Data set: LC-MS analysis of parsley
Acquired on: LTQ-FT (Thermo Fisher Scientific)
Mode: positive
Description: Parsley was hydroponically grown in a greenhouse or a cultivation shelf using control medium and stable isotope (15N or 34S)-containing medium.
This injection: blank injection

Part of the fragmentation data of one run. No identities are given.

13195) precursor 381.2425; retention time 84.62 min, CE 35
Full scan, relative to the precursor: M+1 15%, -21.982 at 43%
363.256=100.0

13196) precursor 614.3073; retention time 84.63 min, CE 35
367.276=15.7  375.057=19.3  538.795=24.1  567.541=25.0  578.318=13.0  579.317=18.5  581.729=13.0  595.488=74.7  596.367=100.0  597.118=33.4

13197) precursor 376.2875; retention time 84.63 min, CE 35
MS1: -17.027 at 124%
205.831=12.3  207.121=12.8  312.130=17.3  314.322=8.4  319.971=8.9  327.118=12.2  330.010=8.3  340.960=17.1  358.359=100.0  359.162=57.3

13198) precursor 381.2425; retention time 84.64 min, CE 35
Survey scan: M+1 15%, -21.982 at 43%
363.308=100.0  364.326=38.9

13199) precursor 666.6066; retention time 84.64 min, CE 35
209.249=15.2  385.157=13.0  578.556=11.6  606.545=12.5  609.548=17.6  625.440=12.5  630.384=22.4  635.411=16.1  648.324=100.0  649.489=68.8

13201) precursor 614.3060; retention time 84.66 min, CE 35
349.421=14.9  393.437=17.2  426.338=18.9  554.564=15.1  555.225=16.7  568.508=28.9  577.547=27.8  595.775=100.0  596.669=73.1  597.443=33.0

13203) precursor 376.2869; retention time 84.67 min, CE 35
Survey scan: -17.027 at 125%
154.161=9.4  189.136=14.0  205.067=11.2  312.782=9.9  320.118=11.4  339.405=13.3  341.335=62.7  357.951=100.0  358.950=25.3  367.187=24.4

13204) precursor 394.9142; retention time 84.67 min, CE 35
227.225=8.2  302.252=11.0  337.400=8.2  341.393=9.3  348.297=84.0  349.409=15.5  353.388=8.9  367.132=6.5  375.812=8.0  377.394=100.0

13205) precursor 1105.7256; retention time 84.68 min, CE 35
505.593=41.5  795.833=100.0  854.788=33.8  891.255=38.8  974.668=29.4  990.979=45.2  1004.902=26.5  1068.729=31.6  1086.911=38.1  1087.617=26.6

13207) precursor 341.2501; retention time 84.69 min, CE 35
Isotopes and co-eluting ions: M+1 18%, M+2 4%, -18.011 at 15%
121.017=6.8  135.042=8.1  217.189=7.1  231.209=5.9  247.312=9.6  305.242=4.3  323.255=100.0

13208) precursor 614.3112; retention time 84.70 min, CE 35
353.047=13.5  396.366=18.0  493.211=14.1  555.489=23.8  567.573=40.1  582.171=30.7  592.892=27.6  595.623=100.0  596.405=97.5  597.246=35.4

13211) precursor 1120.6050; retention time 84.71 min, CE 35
549.338=70.9  615.660=100.0  699.585=64.7  711.662=80.0  839.618=64.2  910.309=78.6  963.890=56.2  1014.982=58.1  1043.966=90.8  1077.658=80.2

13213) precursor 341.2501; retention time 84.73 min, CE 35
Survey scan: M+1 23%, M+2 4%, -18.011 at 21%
121.006=6.2  135.097=8.3  149.102=4.7  217.149=5.0  247.226=10.2  322.752=6.3  323.362=100.0

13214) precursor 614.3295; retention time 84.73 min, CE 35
521.107=18.7  539.385=27.1  565.403=18.7  567.752=21.6  578.555=36.5  581.720=28.7  595.607=45.6  596.394=100.0  597.105=30.5  599.506=23.3

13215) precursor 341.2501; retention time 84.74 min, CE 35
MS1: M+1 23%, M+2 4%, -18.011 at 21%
307.316=5.6  324.321=43.9  325.281=100.0

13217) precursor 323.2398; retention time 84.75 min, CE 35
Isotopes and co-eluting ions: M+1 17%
135.077=19.4  149.074=25.5  169.112=27.5  183.129=41.8  185.110=17.0  197.056=23.9  211.195=18.6  245.263=19.2  295.225=17.3  305.218=100.0

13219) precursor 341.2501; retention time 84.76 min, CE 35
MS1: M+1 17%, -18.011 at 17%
121.085=6.0  135.039=8.7  149.048=5.0  217.211=6.1  231.144=4.4  323.269=100.0

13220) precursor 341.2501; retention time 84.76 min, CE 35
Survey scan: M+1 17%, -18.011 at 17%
307.384=5.6  324.316=35.5  325.312=100.0

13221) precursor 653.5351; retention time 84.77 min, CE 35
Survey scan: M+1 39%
389.331=4.7  443.451=4.2  607.318=5.1  635.040=31.5  635.686=100.0  636.895=4.6

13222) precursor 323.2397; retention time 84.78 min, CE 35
121.107=14.5  135.077=17.9  163.102=13.7  169.072=27.5  182.974=33.7  241.137=13.6  245.221=25.4  247.298=32.6  287.180=18.8  305.278=100.0

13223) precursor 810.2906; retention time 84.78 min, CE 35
282.931=28.5  652.379=23.7  676.677=22.7  739.511=24.9  750.775=49.3  763.915=30.4  767.690=49.6  774.071=48.3  791.463=100.0  793.416=59.2

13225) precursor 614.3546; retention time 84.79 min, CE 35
281.316=10.5  510.449=15.0  540.728=22.6  567.512=20.4  568.503=19.8  569.983=11.6  571.185=12.0  595.493=67.3  596.435=100.0  597.430=12.2

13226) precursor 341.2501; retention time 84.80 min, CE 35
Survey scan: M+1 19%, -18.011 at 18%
307.301=7.0  314.389=11.2  324.327=38.5  325.297=100.0

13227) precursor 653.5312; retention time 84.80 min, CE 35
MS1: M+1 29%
323.160=9.5  389.447=4.6  634.754=19.7  635.661=100.0

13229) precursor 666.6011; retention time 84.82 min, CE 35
265.109=23.2  322.367=21.9  551.136=31.5  574.385=21.9  607.353=39.1  620.695=56.1  635.512=23.3  647.988=93.2  648.843=100.0  649.700=46.0

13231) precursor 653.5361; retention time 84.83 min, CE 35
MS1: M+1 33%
323.304=5.6  403.404=4.4  634.833=13.3  635.636=100.0

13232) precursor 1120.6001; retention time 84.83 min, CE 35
667.065=46.2  684.870=74.8  753.591=73.2  790.016=44.7  821.899=67.2  990.021=60.7  1039.681=43.0  1097.748=87.3  1100.252=100.0  1118.153=55.0

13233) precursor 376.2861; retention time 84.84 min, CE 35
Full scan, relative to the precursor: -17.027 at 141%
192.091=13.7  219.972=6.7  236.111=6.2  291.996=11.5  304.334=6.4  339.271=6.9  341.117=41.7  358.131=100.0  359.165=29.2  364.828=8.2

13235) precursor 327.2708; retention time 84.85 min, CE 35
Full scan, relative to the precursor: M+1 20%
187.159=5.8  215.159=4.9  251.215=8.1  252.932=5.4  269.322=5.0  288.056=4.8  292.977=4.9  309.253=4.2  311.262=100.0

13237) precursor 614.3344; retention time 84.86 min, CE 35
398.110=22.7  480.424=15.8  509.744=20.4  555.253=18.4  567.713=32.2  581.665=21.1  591.258=19.8  595.609=83.8  596.436=100.0  597.332=33.1

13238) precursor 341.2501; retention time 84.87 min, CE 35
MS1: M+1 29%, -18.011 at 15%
121.037=8.1  134.990=7.3  149.150=4.3  217.201=11.0  231.181=6.5  245.209=4.8  247.275=9.0  323.261=100.0  324.266=77.7

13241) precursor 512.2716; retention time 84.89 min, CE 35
327.328=21.3  365.270=18.7  383.776=22.3  466.428=34.8  478.180=19.0  493.652=52.7  494.366=100.0  495.326=23.5  497.120=19.1  503.290=30.2

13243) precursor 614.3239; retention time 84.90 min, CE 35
520.033=15.5  555.775=12.2  567.403=26.3  568.348=15.7  576.387=16.2  591.355=13.2  595.474=38.1  596.421=100.0  597.395=29.9  598.953=15.5

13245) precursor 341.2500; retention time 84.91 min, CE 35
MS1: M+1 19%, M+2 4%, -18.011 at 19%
121.101=9.1  135.074=8.8  149.064=6.1  217.063=10.1  231.144=5.0  245.237=4.5  323.275=100.0  324.283=77.7

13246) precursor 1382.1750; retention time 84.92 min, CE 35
508.089=15.4  665.964=47.7  1015.082=43.5  1069.810=17.9  1088.178=44.5  1089.149=30.7  1186.396=20.3  1199.582=50.2  1278.145=100.0  1363.706=82.0

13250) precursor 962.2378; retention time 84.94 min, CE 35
324.320=45.4  717.402=35.0  788.236=26.8  811.497=48.4  903.746=32.9  915.959=31.7  926.160=67.0  926.986=42.1  943.546=52.5  944.928=100.0

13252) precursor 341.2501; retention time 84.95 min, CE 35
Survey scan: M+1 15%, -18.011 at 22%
121.094=7.1  135.113=7.8  149.040=4.9  217.230=9.2  231.097=7.7  247.237=9.7  323.270=100.0  324.316=65.7

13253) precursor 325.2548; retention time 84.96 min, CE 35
142.941=4.4  157.075=5.2  171.069=8.8  197.092=4.4  225.215=4.2  247.253=13.4  268.181=24.6  269.173=100.0  307.296=48.4

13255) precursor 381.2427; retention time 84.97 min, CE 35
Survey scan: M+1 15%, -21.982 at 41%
363.241=100.0

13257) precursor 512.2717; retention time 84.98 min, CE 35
264.029=18.1  422.506=14.1  458.053=18.9  465.193=22.3  466.375=18.4  467.175=16.5  470.667=16.4  493.469=73.1  494.242=100.0  495.261=17.3

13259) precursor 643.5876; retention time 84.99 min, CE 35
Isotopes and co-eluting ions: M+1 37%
389.364=20.4  390.460=9.5  469.533=12.1  555.475=14.5  585.406=9.1  598.586=11.7  611.730=21.8  624.232=14.7  625.391=100.0  626.237=31.5

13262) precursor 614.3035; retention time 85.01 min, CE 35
238.746=8.8  356.331=9.3  379.854=9.3  561.577=10.6  567.653=21.1  577.417=14.2  586.650=8.4  595.495=59.3  596.353=100.0  605.689=9.9

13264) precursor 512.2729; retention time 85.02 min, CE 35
448.339=39.6  452.434=42.7  466.337=72.6  468.550=41.5  481.433=56.0  493.276=53.1  494.162=100.0  494.985=71.9  502.812=43.4  510.660=52.2

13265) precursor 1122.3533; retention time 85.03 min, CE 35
607.750=9.4  655.212=9.7  666.268=10.2  766.095=20.7  778.209=11.1  878.218=27.3  879.017=10.1  890.255=43.7  990.127=100.0  996.425=8.1

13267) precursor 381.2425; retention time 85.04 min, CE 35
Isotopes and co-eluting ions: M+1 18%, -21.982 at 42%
363.281=100.0

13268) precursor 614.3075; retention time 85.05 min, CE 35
237.285=27.5  329.209=28.6  553.699=27.4  567.248=44.8  568.477=39.0  578.377=30.3  595.465=83.9  596.244=100.0  597.054=32.4  605.240=44.7

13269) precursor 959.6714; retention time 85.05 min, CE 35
628.211=51.2  788.821=42.9  829.715=37.3  894.863=36.2  913.236=39.2  913.950=34.6  914.976=100.0  936.227=37.7  941.002=69.9  951.655=36.2

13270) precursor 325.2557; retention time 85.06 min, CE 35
109.051=5.0  156.964=6.1  171.123=5.4  185.067=4.9  247.215=17.6  268.183=31.5  269.258=100.0  307.317=52.2

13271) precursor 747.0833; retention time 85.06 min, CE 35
410.294=18.5  477.699=21.2  547.441=18.1  634.175=21.1  675.522=26.5  697.587=24.8  699.729=18.5  728.601=100.0  729.629=50.5  737.886=26.4

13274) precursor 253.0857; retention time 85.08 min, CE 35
122.918=7.7  128.977=12.1  151.031=100.0  195.186=15.1  197.201=15.4  211.167=15.6  212.091=13.9  225.100=12.1  235.194=51.1  238.059=29.5

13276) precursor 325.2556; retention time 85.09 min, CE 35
109.032=4.5  157.107=6.3  171.165=8.2  185.096=4.3  247.298=13.5  268.241=24.3  269.158=100.0  297.293=4.1  307.276=50.0

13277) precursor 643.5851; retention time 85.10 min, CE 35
372.357=26.7  553.385=30.0  599.478=21.8  608.062=25.3  620.443=30.2  622.762=25.1  625.050=95.2  625.770=66.0  626.508=100.0  634.218=47.0

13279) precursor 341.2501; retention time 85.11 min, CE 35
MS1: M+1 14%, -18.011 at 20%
121.015=6.2  135.087=9.3  231.121=5.5  323.271=100.0

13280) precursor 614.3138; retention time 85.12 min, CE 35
433.203=14.2  501.330=16.4  557.828=18.5  568.176=17.1  570.181=19.1  590.155=23.5  595.521=100.0  596.385=63.2  597.507=36.4  606.329=24.7

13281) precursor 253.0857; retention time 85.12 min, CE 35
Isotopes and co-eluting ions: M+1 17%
150.995=100.0  151.968=10.7  177.038=10.6  197.132=12.0  210.974=10.2  212.070=9.6  217.168=10.8  225.189=23.1  235.187=59.5  238.048=16.5

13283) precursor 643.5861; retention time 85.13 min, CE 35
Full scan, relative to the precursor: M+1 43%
329.028=10.3  336.713=10.9  390.854=17.6  528.107=10.0  551.309=10.6  585.642=11.3  597.548=19.0  607.469=22.1  625.252=100.0  626.520=30.5

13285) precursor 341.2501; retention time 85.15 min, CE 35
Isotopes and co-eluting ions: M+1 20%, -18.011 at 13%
121.025=4.7  135.161=8.5  231.217=4.6  323.264=100.0

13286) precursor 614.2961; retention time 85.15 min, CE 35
426.165=12.6  487.265=13.4  493.274=14.3  567.387=23.7  568.659=19.0  582.365=13.0  595.544=87.0  596.458=100.0  597.258=25.4  604.702=27.1

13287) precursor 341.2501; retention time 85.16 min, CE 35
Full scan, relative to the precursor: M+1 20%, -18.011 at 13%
307.299=6.0  324.301=45.5  325.272=100.0

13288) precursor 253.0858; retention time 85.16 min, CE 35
128.970=15.3  151.070=100.0  152.062=9.8  195.055=23.2  197.116=16.7  210.999=18.7  212.017=16.1  225.142=34.5  235.159=66.2  238.105=26.0

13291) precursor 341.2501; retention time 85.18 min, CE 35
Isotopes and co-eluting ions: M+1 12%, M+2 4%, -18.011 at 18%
121.074=6.5  135.017=8.0  149.119=5.0  231.210=4.9  247.210=10.3  323.260=100.0

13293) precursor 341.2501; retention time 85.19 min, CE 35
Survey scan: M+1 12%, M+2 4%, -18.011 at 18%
247.272=4.1  307.380=6.1  315.379=4.5  324.310=49.0  325.276=100.0

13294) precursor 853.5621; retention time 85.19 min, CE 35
564.446=27.6  617.704=45.2  723.432=23.8  765.492=39.3  807.751=43.5  812.640=25.9  817.394=41.3  821.371=30.8  835.359=100.0  844.664=24.4

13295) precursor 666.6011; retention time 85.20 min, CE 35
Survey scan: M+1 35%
444.354=22.8  465.461=65.5  475.818=26.8  577.583=19.9  610.625=32.0  647.923=24.7  648.560=100.0  649.307=24.6  649.999=23.7  657.863=21.0

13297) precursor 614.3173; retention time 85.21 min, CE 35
306.949=21.2  307.703=22.2  311.359=23.6  555.878=21.9  567.440=30.9  568.819=43.8  584.616=35.7  595.554=100.0  596.283=97.2  597.137=44.7

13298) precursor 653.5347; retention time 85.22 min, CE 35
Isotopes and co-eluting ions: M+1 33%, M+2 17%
323.305=7.8  387.223=4.2  401.386=4.9  403.460=5.5  406.872=5.4  635.034=34.5  635.663=100.0

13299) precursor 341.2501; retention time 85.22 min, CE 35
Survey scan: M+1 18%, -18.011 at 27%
247.312=4.3  307.268=6.1  314.365=18.6  324.306=53.1  325.281=100.0

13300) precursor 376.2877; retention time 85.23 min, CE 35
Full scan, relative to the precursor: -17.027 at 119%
318.393=31.9  326.657=25.6  334.938=47.2  341.389=52.5  347.902=33.4  355.436=71.3  357.734=33.9  358.362=100.0  359.179=53.7  367.177=47.7

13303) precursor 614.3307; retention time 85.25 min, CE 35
483.535=23.9  527.317=16.2  553.814=26.1  568.081=28.8  569.107=15.8  573.510=22.7  581.909=15.6  595.621=34.6  596.324=100.0  597.655=17.9

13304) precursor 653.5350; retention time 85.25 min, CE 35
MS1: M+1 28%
309.280=4.0  323.369=11.7  599.702=5.1  607.205=4.4  634.938=26.7  635.642=100.0

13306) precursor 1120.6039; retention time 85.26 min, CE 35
641.529=95.0  894.165=35.2  911.756=51.3  951.843=63.1  981.041=93.6  1003.776=67.0  1005.900=86.5  1043.464=51.0  1098.103=100.0  1118.316=62.9

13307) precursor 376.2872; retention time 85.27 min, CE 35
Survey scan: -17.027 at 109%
278.048=11.9  332.264=13.1  339.655=12.1  341.346=40.3  342.249=15.4  344.411=12.6  357.416=54.9  358.255=100.0  359.349=70.3  367.148=49.5

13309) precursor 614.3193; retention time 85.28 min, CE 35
509.486=21.5  555.093=32.6  567.773=21.4  569.947=21.3  570.954=22.6  592.910=21.3  595.684=93.2  596.511=100.0  597.565=51.9  599.689=22.7

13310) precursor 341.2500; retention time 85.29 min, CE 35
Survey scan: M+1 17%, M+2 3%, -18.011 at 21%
120.972=6.8  135.108=8.1  173.004=4.2  231.148=8.2  245.142=4.4  305.267=4.4  323.292=100.0  324.308=71.3

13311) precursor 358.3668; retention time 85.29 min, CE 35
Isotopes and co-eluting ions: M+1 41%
340.353=100.0  341.388=5.8

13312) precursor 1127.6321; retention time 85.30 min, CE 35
621.435=87.6  623.286=37.0  672.961=56.2  845.589=37.2  930.069=36.9  969.969=59.7  1039.656=71.2  1069.776=37.0  1109.213=100.0  1109.929=56.5

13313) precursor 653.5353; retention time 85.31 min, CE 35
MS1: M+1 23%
323.329=9.9  403.319=7.3  599.674=5.5  635.077=56.6  635.728=100.0  636.483=5.0

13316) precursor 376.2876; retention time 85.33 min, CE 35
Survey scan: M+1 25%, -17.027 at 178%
161.969=16.1  292.183=19.0  293.232=20.7  313.288=26.3  320.002=16.8  340.341=43.0  341.100=23.7  344.724=15.6  357.435=69.0  358.350=100.0

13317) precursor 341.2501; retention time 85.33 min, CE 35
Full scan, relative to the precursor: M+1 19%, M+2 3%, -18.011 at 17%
121.143=6.8  135.055=8.3  231.172=7.1  247.275=7.5  248.312=4.6  323.278=100.0  324.332=78.6

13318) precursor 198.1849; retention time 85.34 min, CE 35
68.960=55.3  81.060=47.3  82.906=88.0  93.048=54.0  95.060=55.3  96.958=100.0  107.003=50.2  110.882=38.1  121.034=46.5  128.103=33.3

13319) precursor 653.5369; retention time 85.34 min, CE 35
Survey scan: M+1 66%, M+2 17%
247.267=4.6  323.370=9.0  403.421=8.9  599.676=4.7  608.139=4.1  635.637=100.0  636.683=56.0

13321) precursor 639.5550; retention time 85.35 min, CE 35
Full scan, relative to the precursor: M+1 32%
369.390=25.6  387.009=16.8  389.278=55.1  406.278=11.6  406.933=35.1  553.416=13.9  611.647=17.6  620.938=47.6  621.581=100.0  622.387=19.9

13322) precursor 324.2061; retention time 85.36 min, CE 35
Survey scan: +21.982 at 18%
268.171=100.0

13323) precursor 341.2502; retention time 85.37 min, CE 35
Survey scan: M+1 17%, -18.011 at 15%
121.006=7.4  134.978=8.3  149.114=4.5  231.161=10.0  245.187=6.1  247.227=11.2  248.239=6.3  305.238=4.9  323.307=100.0  324.342=85.0

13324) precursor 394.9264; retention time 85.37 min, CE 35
302.180=13.6  348.312=100.0  349.390=16.0  376.420=9.9  377.285=30.7

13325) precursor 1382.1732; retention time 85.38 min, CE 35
604.567=33.4  901.518=42.5  931.783=45.0  1013.832=28.8  1099.038=100.0  1101.791=29.3  1262.444=53.3  1313.468=65.4  1336.263=50.2  1363.934=43.5

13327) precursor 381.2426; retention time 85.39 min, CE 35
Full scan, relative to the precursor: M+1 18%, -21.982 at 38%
363.268=100.0

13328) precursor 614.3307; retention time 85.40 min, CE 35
200.881=23.4  414.215=25.1  552.467=23.3  568.459=38.1  570.372=33.3  578.458=24.5  581.523=26.2  595.726=100.0  596.360=83.3  597.382=33.0

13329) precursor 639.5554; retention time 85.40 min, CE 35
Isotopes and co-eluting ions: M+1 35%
312.091=12.0  313.321=16.4  371.158=16.9  386.767=11.0  389.343=48.7  406.812=33.9  611.779=12.3  620.853=24.5  621.598=100.0  622.531=17.1

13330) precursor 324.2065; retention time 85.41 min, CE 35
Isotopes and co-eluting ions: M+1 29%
268.190=100.0

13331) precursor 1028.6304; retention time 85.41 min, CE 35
677.700=78.0  746.004=63.3  759.348=53.8  869.241=41.5  925.524=53.9  957.722=65.0  974.493=45.0  983.869=37.8  1010.055=100.0  1011.079=53.2

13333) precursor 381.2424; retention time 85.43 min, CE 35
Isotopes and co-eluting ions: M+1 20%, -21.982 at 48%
363.319=100.0

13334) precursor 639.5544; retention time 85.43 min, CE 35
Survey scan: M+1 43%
313.055=9.2  371.136=19.9  387.456=21.5  389.376=38.5  406.810=27.7  451.550=9.4  608.039=9.9  611.653=17.5  621.386=100.0  622.169=17.1

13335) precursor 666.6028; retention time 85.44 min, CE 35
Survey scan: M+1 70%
454.394=12.1  469.261=11.3  536.525=12.4  598.315=17.8  620.349=14.9  621.631=14.8  630.299=12.4  648.501=100.0  649.419=38.5  650.061=12.5

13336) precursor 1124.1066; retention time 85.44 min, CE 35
521.373=48.5  639.458=64.8  661.596=78.5  791.523=42.4  880.275=39.2  895.690=40.0  991.363=100.0  1064.292=49.3  1077.725=52.4  1106.115=69.4

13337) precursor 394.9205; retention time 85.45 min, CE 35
302.346=9.2  303.283=4.5  348.336=100.0  349.210=19.9  376.377=11.6  377.424=38.8

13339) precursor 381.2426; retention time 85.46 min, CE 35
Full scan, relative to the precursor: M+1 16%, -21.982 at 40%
363.318=100.0

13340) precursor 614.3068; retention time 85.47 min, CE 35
551.158=19.5  553.345=22.7  567.635=27.5  573.003=28.4  581.869=18.3  582.698=17.1  595.597=100.0  596.501=68.0  597.289=15.8  604.565=18.2

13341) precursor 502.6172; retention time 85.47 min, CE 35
281.138=15.0  329.055=15.6  366.078=21.6  375.320=19.5  438.401=16.8  456.230=20.5  472.358=13.7  484.323=42.5  485.416=100.0  494.186=15.2

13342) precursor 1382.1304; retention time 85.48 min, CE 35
665.575=89.2  939.993=51.7  957.041=100.0  996.152=40.0  1046.470=34.9  1192.888=42.1  1205.118=21.8  1336.416=39.6  1360.969=70.7  1362.766=31.3
